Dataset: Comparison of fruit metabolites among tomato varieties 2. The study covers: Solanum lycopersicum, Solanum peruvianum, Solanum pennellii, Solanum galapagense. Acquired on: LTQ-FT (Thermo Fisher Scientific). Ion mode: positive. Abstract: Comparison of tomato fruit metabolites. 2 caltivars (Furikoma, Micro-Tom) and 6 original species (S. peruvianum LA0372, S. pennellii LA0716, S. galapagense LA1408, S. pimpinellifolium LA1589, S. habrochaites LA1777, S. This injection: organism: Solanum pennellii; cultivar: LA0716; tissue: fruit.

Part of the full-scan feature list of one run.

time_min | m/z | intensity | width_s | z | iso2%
31.07 | 541.281 | 3.6e4 | 62 | - | -
31.07 | 143.118 | 1.1e4 | 71 | - | -
31.11 | 770.404 | 2.0e4 | 32 | - | -
31.11 | 810.375 | 1.5e4 | 41 | - | -
31.17 | 236.184 | 7.5e4 | 30 | - | -
31.17 | 142.097 | 5.5e4 | 20 | - | -
31.17 | 610.273 | 3.8e4 | 458 | - | -
31.17 | 329.232 | 1.2e4 | 8 | - | -
31.17 | 769.384 | 1.1e4 | 20 | - | -
31.20 | 331.081 | 1.6e5 | 6 | - | -
31.20 | 379.038 | 7.9e4 | 44 | - | -
31.20 | 469.354 | 3.6e4 | 58 | - | -
31.24 | 331.081 | 1.3e5 | 12 | - | -
31.24 | 1192.569 | 1.2e4 | 18 | - | -
31.27 | 249.206 | 3.0e4 | 17 | 1 | -
31.30 | 769.400 | 6.0e4 | 30 | - | -
31.30 | 787.411 | 3.0e4 | 33 | 1 | -
31.30 | 381.035 | 2.6e4 | 28 | - | -
31.30 | 653.353 | 1.5e4 | 21 | - | -
31.40 | 377.041 | 7.4e4 | 27 | - | -
31.40 | 810.397 | 4.2e4 | 88 | - | -
31.43 | 236.184 | 6.9e4 | 15 | - | -
31.43 | 379.038 | 6.7e4 | 11 | 1 | -
31.47 | 142.098 | 5.6e4 | 23 | - | -
31.47 | 1139.652 | 2.8e4 | 124 | - | -
31.47 | 207.159 | 1.1e4 | 67 | - | -
31.50 | 318.305 | 3.2e4 | 9 | - | -
31.52 | 382.029 | 2.1e4 | 14 | - | -
31.52 | 1035.557 | 1.1e4 | 19 | - | -
31.62 | 625.322 | 2.0e4 | 17 | - | -
31.62 | 607.265 | 1.0e4 | 20 | - | -
31.66 | 810.900 | 3.4e4 | 35 | - | -
31.69 | 379.038 | 7.8e4 | 46 | - | -
31.69 | 236.184 | 6.7e4 | 14 | - | -
31.69 | 266.233 | 3.6e4 | 80 | - | -
31.69 | 239.212 | 1.6e4 | 28 | - | -
31.76 | 540.612 | 8.7e4 | 334 | - | -
31.76 | 378.039 | 3.8e4 | 30 | - | -
31.80 | 377.041 | 8.3e4 | 38 | - | -
31.80 | 143.118 | 1.3e4 | 20 | - | -
31.80 | 545.944 | 1.2e4 | 36 | - | -
31.83 | 142.097 | 5.2e4 | 22 | - | -
31.83 | 198.185 | 1.4e4 | 66 | - | -
31.83 | 1120.729 | 1.3e4 | 69 | - | -
31.83 | 610.212 | 1.1e4 | 38 | - | -
31.87 | 381.035 | 2.5e4 | 23 | - | -
31.90 | 382.029 | 1.7e4 | 60 | - | -
31.93 | 810.900 | 3.6e4 | 48 | - | -
31.93 | 470.356 | 1.4e4 | 21 | - | -
31.93 | 610.294 | 1.4e4 | 96 | - | -
32.03 | 352.251 | 1.3e5 | 9 | - | -
32.03 | 1119.726 | 3.0e4 | 124 | - | -
32.09 | 373.181 | 2.1e4 | 12 | - | -
32.12 | 429.152 | 3.7e4 | 12 | - | -
32.12 | 999.471 | 2.7e4 | 10 | 1 | -
32.12 | 413.178 | 2.6e4 | 12 | - | -
32.12 | 408.218 | 2.2e4 | 10 | - | -
32.12 | 803.368 | 2.1e4 | 8 | - | -
32.12 | 309.998 | 1.9e4 | 91 | - | -
32.12 | 239.212 | 1.7e4 | 50 | - | -
32.12 | 207.159 | 1.1e4 | 14 | - | -
32.16 | 408.223 | 1.4e5 | 10 | 1 | -
32.16 | 379.040 | 6.6e4 | 15 | - | -
32.16 | 249.206 | 3.1e4 | 60 | - | -
32.16 | 381.036 | 2.4e4 | 24 | - | -
32.16 | 303.144 | 1.7e4 | 8 | - | -
32.19 | 391.196 | 6.9e4 | 14 | 1 | -
32.19 | 313.237 | 1.9e4 | 16 | - | -
32.22 | 537.273 | 1.8e4 | 8 | - | -
32.29 | 242.284 | 5.4e4 | 8 | - | -
32.29 | 380.036 | 1.4e4 | 40 | - | -
32.29 | 224.186 | 1.3e4 | 52 | - | -
32.32 | 540.947 | 7.5e4 | 122 | - | -
32.32 | 540.604 | 1.9e4 | 70 | - | -
32.36 | 378.039 | 3.8e4 | 12 | - | -
32.39 | 142.098 | 5.0e4 | 22 | - | -
32.42 | 1102.698 | 3.8e4 | 460 | - | -
32.42 | 818.914 | 1.6e4 | 50 | - | -
32.42 | 607.265 | 1.3e4 | 20 | - | -
32.46 | 812.417 | 1.2e4 | 50 | - | -
32.53 | 380.032 | 1.6e5 | 104 | - | -
32.53 | 609.270 | 1.0e5 | 456 | - | -
32.53 | 541.282 | 4.4e4 | 14 | - | -
32.53 | 810.398 | 3.6e4 | 26 | - | -
32.53 | 308.001 | 1.6e4 | 131 | - | -
32.53 | 730.538 | 1.3e4 | 50 | - | -
32.59 | 469.354 | 4.6e4 | 76 | 1 | -
32.59 | 1123.677 | 3.2e4 | 178 | - | -
32.63 | 249.206 | 2.5e4 | 10 | - | -
32.63 | 540.938 | 1.8e4 | 28 | - | -
32.66 | 1101.695 | 5.1e4 | 460 | - | -
32.66 | 640.341 | 1.9e4 | 39 | - | -
32.66 | 818.412 | 1.2e4 | 14 | - | -
32.70 | 303.143 | 6.2e4 | 14 | - | -
32.73 | 1005.515 | 3.1e4 | 22 | 2 | -
32.73 | 674.376 | 2.3e4 | 43 | - | -
32.73 | 819.317 | 1.9e4 | 8 | - | -
32.73 | 671.347 | 1.2e4 | 20 | - | -
32.76 | 999.482 | 1.2e5 | 16 | - | -
32.76 | 142.098 | 5.7e4 | 26 | - | -
32.76 | 766.234 | 2.2e4 | 18 | - | -
32.80 | 826.450 | 1.2e5 | 14 | 1 | -
32.80 | 812.435 | 1.1e5 | 12 | 1 | -
32.80 | 810.427 | 9.7e4 | 14 | - | -
32.80 | 800.368 | 6.5e4 | 10 | 2 | -
32.80 | 430.684 | 5.6e4 | 12 | - | -
32.80 | 429.154 | 4.9e4 | 14 | - | -
32.80 | 605.269 | 3.9e4 | 10 | - | -
32.80 | 285.134 | 3.5e4 | 10 | - | -
32.80 | 670.679 | 2.5e4 | 18 | - | -
32.80 | 436.256 | 2.2e4 | 10 | - | -
32.80 | 625.374 | 2.1e4 | 18 | - | -
32.80 | 461.253 | 1.7e4 | 8 | - | -
32.80 | 800.744 | 1.4e4 | 8 | 3 | -
32.83 | 745.370 | 6.2e4 | 10 | - | -
32.83 | 799.386 | 5.8e4 | 10 | - | -
32.83 | 276.616 | 3.8e4 | 18 | - | -
32.83 | 798.346 | 2.5e4 | 10 | - | -
32.83 | 798.466 | 1.5e4 | 8 | - | -
32.83 | 143.118 | 1.0e4 | 67 | - | -
32.86 | 373.183 | 7.4e4 | 20 | 1 | -
32.86 | 228.196 | 6.4e4 | 10 | - | -
32.86 | 1000.484 | 5.4e4 | 10 | - | -
32.86 | 408.219 | 4.0e4 | 18 | - | -
32.86 | 1006.019 | 3.5e4 | 14 | - | -
32.86 | 373.192 | 3.3e4 | 10 | - | -
32.93 | 999.471 | 4.2e4 | 12 | - | -
32.96 | 228.196 | 1.1e5 | 15 | 1 | -
32.96 | 639.339 | 4.2e4 | 21 | - | -
32.96 | 1124.684 | 2.0e4 | 30 | - | -
32.99 | 610.285 | 1.7e5 | 36 | - | -
32.99 | 621.328 | 3.5e4 | 19 | 1 | -
32.99 | 810.900 | 2.3e4 | 28 | - | -
32.99 | 381.036 | 2.1e4 | 19 | - | -
33.02 | 1139.655 | 2.4e4 | 36 | 1 | -
33.02 | 1103.705 | 1.2e4 | 28 | - | -
33.02 | 540.938 | 1.2e4 | 32 | - | -
33.02 | 607.266 | 1.2e4 | 26 | - | -
33.02 | 541.617 | 1.1e4 | 19 | - | -
33.06 | 331.079 | 2.1e4 | 15 | - | -
33.09 | 1101.698 | 4.5e4 | 38 | - | -
33.09 | 266.233 | 3.1e4 | 13 | - | -
33.09 | 239.212 | 1.5e4 | 26 | - | -
33.12 | 541.282 | 2.4e4 | 25 | - | -
33.12 | 198.185 | 1.1e4 | 26 | - | -
33.15 | 1123.681 | 3.4e4 | 32 | - | -
33.15 | 811.920 | 3.0e4 | 28 | - | -
33.15 | 1119.728 | 2.5e4 | 32 | - | -
33.15 | 382.029 | 1.4e4 | 27 | - | -
33.18 | 331.081 | 1.6e5 | 9 | 1 | -
33.18 | 493.207 | 1.1e4 | 20 | - | -
33.21 | 818.414 | 1.2e4 | 28 | - | -
33.24 | 331.082 | 8.9e4 | 9 | - | -
33.24 | 379.039 | 7.9e4 | 48 | - | -
33.24 | 540.947 | 6.8e4 | 34 | - | -
33.24 | 235.183 | 4.2e4 | 7 | - | -
33.24 | 469.354 | 4.0e4 | 30 | 1 | -
33.24 | 1118.727 | 3.3e4 | 32 | - | -
33.24 | 249.206 | 3.0e4 | 9 | - | -
33.24 | 730.539 | 1.9e4 | 28 | - | -
33.27 | 1030.519 | 2.4e4 | 22 | 1 | -
33.27 | 308.001 | 1.6e4 | 23 | - | -
33.27 | 540.604 | 1.5e4 | 26 | - | -
33.30 | 378.041 | 4.4e4 | 7 | - | -
33.34 | 391.197 | 1.3e5 | 7 | 1 | -
33.34 | 380.028 | 2.8e4 | 38 | - | -
33.37 | 374.190 | 9.6e4 | 7 | - | -
33.37 | 373.182 | 9.1e4 | 9 | - | -
33.37 | 999.474 | 6.8e4 | 9 | - | -
33.37 | 276.616 | 3.5e4 | 11 | - | -
33.37 | 1005.513 | 2.9e4 | 9 | 2 | -
33.37 | 671.011 | 2.7e4 | 7 | - | -
33.37 | 309.998 | 2.0e4 | 128 | - | -
33.37 | 391.193 | 2.0e4 | 11 | - | -
33.40 | 303.145 | 9.0e4 | 9 | - | -
33.40 | 236.185 | 7.6e4 | 22 | - | -
33.40 | 804.373 | 5.9e4 | 7 | 1 | -
33.40 | 812.434 | 5.0e4 | 11 | - | -
33.40 | 142.098 | 5.0e4 | 30 | - | -
33.40 | 408.219 | 4.4e4 | 7 | - | -
33.40 | 429.154 | 3.5e4 | 19 | - | -
33.40 | 413.180 | 2.2e4 | 9 | - | -
33.40 | 430.684 | 1.8e4 | 17 | - | -
33.40 | 285.133 | 1.8e4 | 13 | - | -
33.40 | 284.602 | 1.6e4 | 19 | - | -
33.40 | 438.670 | 1.2e4 | 11 | - | -
33.43 | 826.448 | 6.7e4 | 9 | 1 | -
33.43 | 800.365 | 5.7e4 | 7 | 2 | -
33.43 | 801.424 | 2.0e4 | 11 | - | -
33.46 | 781.408 | 1.2e5 | 11 | - | -
33.46 | 692.504 | 3.2e4 | 7 | - | -
33.46 | 613.259 | 2.3e4 | 7 | - | -
33.46 | 819.322 | 1.8e4 | 15 | - | -
33.46 | 798.349 | 1.4e4 | 21 | - | -
33.46 | 798.468 | 1.1e4 | 15 | - | -
33.49 | 303.146 | 1.2e5 | 13 | - | -
33.49 | 605.273 | 6.6e4 | 9 | - | -
33.49 | 808.358 | 4.8e4 | 9 | 2 | -
33.49 | 995.476 | 4.1e4 | 7 | 2 | -
33.49 | 302.307 | 4.0e4 | 9 | - | -
